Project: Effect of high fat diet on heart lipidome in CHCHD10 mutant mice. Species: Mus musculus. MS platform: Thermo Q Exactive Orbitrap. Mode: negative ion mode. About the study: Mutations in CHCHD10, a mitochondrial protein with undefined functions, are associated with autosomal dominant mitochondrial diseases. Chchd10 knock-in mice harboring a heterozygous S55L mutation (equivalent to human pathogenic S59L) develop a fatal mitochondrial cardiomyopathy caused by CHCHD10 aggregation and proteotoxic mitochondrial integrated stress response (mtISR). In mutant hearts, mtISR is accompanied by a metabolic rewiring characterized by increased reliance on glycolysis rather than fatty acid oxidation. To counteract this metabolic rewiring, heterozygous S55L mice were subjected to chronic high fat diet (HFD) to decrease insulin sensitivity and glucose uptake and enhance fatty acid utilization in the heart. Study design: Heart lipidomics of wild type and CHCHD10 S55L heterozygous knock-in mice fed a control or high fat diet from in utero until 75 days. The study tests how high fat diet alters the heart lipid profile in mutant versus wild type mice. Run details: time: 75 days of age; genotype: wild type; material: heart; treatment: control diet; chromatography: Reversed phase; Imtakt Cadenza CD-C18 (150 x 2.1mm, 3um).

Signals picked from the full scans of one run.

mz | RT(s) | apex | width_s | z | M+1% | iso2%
1496.042 | 1023 | 1.0e6 | 9 | 1 | 89 | 43
819.547 | 1023 | 9.5e5 | 30 | - | - | -
1531.094 | 1023 | 7.7e5 | 10 | 1 | 95 | 59
878.554 | 1025 | 6.0e5 | 11 | 1 | 57 | -
836.543 | 1026 | 3.2e6 | 14 | 1 | 53 | 20
815.505 | 1026 | 1.1e6 | 13 | 1 | 45 | -
845.567 | 1026 | 8.5e5 | 13 | 1 | 51 | -
814.539 | 1027 | 2.2e6 | 18 | 1 | 53 | 15
896.563 | 1027 | 1.5e6 | 13 | 1 | 53 | 18
824.544 | 1028 | 1.2e6 | 15 | 1 | 48 | -
797.534 | 1033 | 3.1e6 | 9 | 1 | 50 | 13
749.581 | 1033 | 3.1e6 | 10 | 1 | 48 | 12
806.496 | 1035 | 1.3e6 | 10 | 1 | 50 | 15
904.569 | 1035 | 9.6e5 | 9 | 1 | 50 | 17
738.508 | 1036 | 3.9e7 | 10 | 1 | 46 | 12
836.581 | 1036 | 2.0e7 | 12 | 1 | 51 | 15
818.534 | 1037 | 1.5e6 | 13 | - | - | -
786.529 | 1038 | 4.6e6 | 13 | 1 | 48 | -
1547.087 | 1038 | 5.5e5 | 10 | - | - | -
862.596 | 1040 | 3.6e6 | 12 | 1 | 58 | 14
920.564 | 1040 | 1.5e6 | 13 | 1 | 52 | -
869.566 | 1040 | 8.0e5 | 15 | 1 | 58 | -
852.576 | 1041 | 5.1e7 | 12 | 1 | 54 | 17
1572.100 | 1042 | 1.2e6 | 10 | 1 | 100 | 54
1530.052 | 1042 | 8.6e5 | 8 | 1 | 85 | 49
776.520 | 1042 | 7.7e5 | 12 | 1 | 54 | 17
842.549 | 1042 | 5.6e5 | 13 | 1 | 55 | 47
764.523 | 1043 | 7.4e7 | 12 | 1 | 48 | 13
832.511 | 1043 | 1.8e6 | 14 | 1 | 54 | -
797.604 | 1044 | 1.5e7 | 12 | 1 | 44 | 11
911.566 | 1044 | 3.0e6 | 12 | 1 | 56 | 18
830.583 | 1044 | 2.5e6 | 13 | - | - | -
878.592 | 1046 | 6.7e6 | 22 | 1 | 58 | 17
791.539 | 1046 | 2.1e6 | 12 | 1 | 34 | 18
761.582 | 1046 | 1.6e6 | 12 | 1 | 46 | 13
796.598 | 1046 | 9.1e5 | 12 | - | - | -
848.544 | 1046 | 8.2e5 | 13 | - | - | -
887.565 | 1048 | 3.1e7 | 10 | 1 | 52 | 15
810.565 | 1048 | 2.2e7 | 9 | 1 | 51 | 13
955.553 | 1048 | 6.5e5 | 10 | 1 | 54 | 20
831.585 | 1048 | 5.6e5 | 12 | 1 | 19 | -
878.553 | 1049 | 7.0e5 | 10 | 1 | 56 | 19
855.591 | 1050 | 2.6e6 | 20 | 1 | 28 | 7
1223.763 | 1050 | 1.7e6 | 9 | 1 | 71 | 28
840.576 | 1052 | 3.9e6 | 9 | 1 | 52 | 14
1207.768 | 1053 | 5.0e6 | 10 | 1 | 71 | 26
849.565 | 1053 | 9.8e5 | 24 | - | - | -
714.508 | 1056 | 1.2e7 | 10 | 1 | 47 | 13
899.565 | 1056 | 1.8e6 | 9 | 1 | 53 | 17
1462.028 | 1057 | 9.3e5 | 8 | 1 | 89 | 27
831.490 | 1057 | 5.7e5 | 12 | - | - | -
746.513 | 1059 | 3.1e8 | 11 | 1 | 48 | 13
1494.032 | 1059 | 1.1e7 | 9 | 1 | 99 | 52
814.501 | 1059 | 5.2e6 | 14 | 1 | 52 | 13
809.508 | 1059 | 1.1e6 | 13 | - | - | -
1516.011 | 1059 | 7.4e5 | 9 | 1 | 78 | 49
776.522 | 1060 | 5.6e6 | 10 | 1 | 50 | 17
580.495 | 1060 | 1.6e6 | 9 | 1 | 38 | 10
597.484 | 1060 | 7.4e5 | 10 | 1 | 42 | -
836.545 | 1063 | 1.8e7 | 13 | 1 | 50 | 15
1488.041 | 1063 | 8.1e5 | 10 | 1 | 103 | 48
740.524 | 1064 | 1.1e7 | 11 | 1 | 45 | 11
1520.047 | 1064 | 6.3e6 | 8 | 1 | 98 | 50
812.545 | 1065 | 6.0e6 | 10 | 1 | 47 | 14
918.587 | 1065 | 1.9e6 | 9 | 1 | 62 | 23
772.529 | 1066 | 1.3e8 | 10 | 1 | 52 | 14
1546.063 | 1066 | 2.1e6 | 8 | 1 | 111 | 63
840.516 | 1067 | 3.0e6 | 8 | 1 | 49 | 14
812.581 | 1068 | 3.8e6 | 10 | 1 | 49 | 15
952.591 | 1068 | 9.0e5 | 6 | 1 | 37 | 14
838.596 | 1069 | 3.8e6 | 9 | 1 | 54 | 15
786.565 | 1069 | 3.8e6 | 9 | 1 | 45 | -
848.582 | 1069 | 6.3e5 | 8 | 1 | 44 | -
761.533 | 1071 | 1.5e6 | 9 | 1 | 44 | 10
816.578 | 1071 | 1.4e6 | 10 | 1 | 52 | -
1580.104 | 1072 | 1.2e6 | 9 | 1 | 90 | 59
854.592 | 1073 | 1.2e7 | 11 | 1 | 52 | 16
913.581 | 1073 | 2.4e6 | 11 | 1 | 58 | 22
904.607 | 1073 | 1.6e6 | 11 | 1 | 61 | 22
896.585 | 1074 | 1.4e6 | 17 | 1 | 33 | -
878.592 | 1075 | 4.1e8 | 11 | 1 | 55 | 17
946.579 | 1075 | 5.0e6 | 16 | 1 | 51 | 18
868.564 | 1075 | 3.5e6 | 14 | 1 | 55 | 46
219.650 | 1075 | 1.0e6 | 11 | - | - | -
799.548 | 1076 | 7.3e5 | 14 | 1 | 49 | -
818.570 | 1077 | 2.7e6 | 13 | 1 | 77 | 20
1598.114 | 1077 | 1.2e6 | 9 | 1 | 88 | -
764.523 | 1079 | 3.0e7 | 11 | 1 | 46 | 12
887.565 | 1079 | 7.3e6 | 13 | 1 | 59 | 19
1583.119 | 1079 | 5.4e5 | 18 | 1 | 60 | -
895.581 | 1080 | 2.6e6 | 18 | - | - | -
922.581 | 1080 | 2.1e6 | 13 | 1 | 58 | 19
1543.144 | 1080 | 1.2e6 | 9 | 1 | 84 | 42
798.543 | 1080 | 5.8e5 | 10 | - | - | -
708.546 | 1082 | 1.5e6 | 9 | - | - | -
790.539 | 1083 | 4.1e7 | 10 | 1 | 49 | 14
709.552 | 1083 | 2.1e7 | 10 | 1 | 44 | 10
858.527 | 1084 | 8.1e5 | 9 | 1 | 54 | 26
767.539 | 1085 | 1.0e6 | 17 | - | - | -
788.581 | 1087 | 1.8e6 | 9 | 1 | 48 | -
